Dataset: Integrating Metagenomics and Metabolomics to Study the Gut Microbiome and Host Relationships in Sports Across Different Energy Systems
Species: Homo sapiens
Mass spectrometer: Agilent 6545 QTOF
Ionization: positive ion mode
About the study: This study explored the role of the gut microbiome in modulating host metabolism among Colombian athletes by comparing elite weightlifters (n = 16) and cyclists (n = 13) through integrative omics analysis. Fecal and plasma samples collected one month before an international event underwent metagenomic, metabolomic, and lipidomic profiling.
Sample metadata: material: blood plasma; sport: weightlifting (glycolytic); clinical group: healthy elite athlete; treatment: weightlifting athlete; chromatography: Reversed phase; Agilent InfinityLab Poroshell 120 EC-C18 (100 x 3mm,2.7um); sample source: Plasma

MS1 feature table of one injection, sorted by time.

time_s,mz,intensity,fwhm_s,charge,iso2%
891,429.374,4.7e3,31,-,-
891,444.349,2.6e3,4,-,-
891,499.378,2.2e3,12,-,-
891,461.325,2.2e3,11,-,-
891,263.237,2.1e3,16,-,-
891,800.541,1.9e3,39,-,-
891,563.428,1.6e3,6,-,-
891,512.417,1.5e3,10,-,-
891,579.424,1.5e3,5,-,-
891,539.372,1.3e3,6,-,-
892,250.086,5.6e3,5,-,-
892,232.076,4.3e3,3,-,-
892,299.259,2.6e3,4,-,-
892,742.628,2.0e3,6,-,-
892,521.385,1.8e3,6,-,-
892,946.470,1.3e3,16,-,-
893,775.570,4.2e3,52,-,-
893,414.431,3.8e3,4,-,-
893,823.538,2.8e3,42,-,-
893,525.373,1.4e3,4,-,-
894,536.468,4.3e3,4,-,-
894,119.086,3.2e3,22,-,-
894,574.386,2.3e3,7,-,-
894,249.186,2.3e3,5,-,-
894,114.091,1.8e3,9,-,-
894,774.653,1.8e3,7,-,-
894,383.205,1.7e3,13,-,-
894,118.967,1.6e3,17,-,-
894,478.355,1.2e3,10,-,-
895,757.674,2.0e3,13,-,-
895,465.358,1.8e3,4,-,-
895,468.381,1.8e3,4,-,-
895,470.421,1.5e3,9,-,-
895,664.457,1.4e3,19,-,-
895,64.928,1.4e3,11,-,-
896,473.363,4.1e3,7,-,-
896,596.511,3.5e3,14,-,-
896,490.359,2.4e3,6,-,-
896,705.526,1.7e3,14,-,-
897,305.248,7.2e3,4,-,-
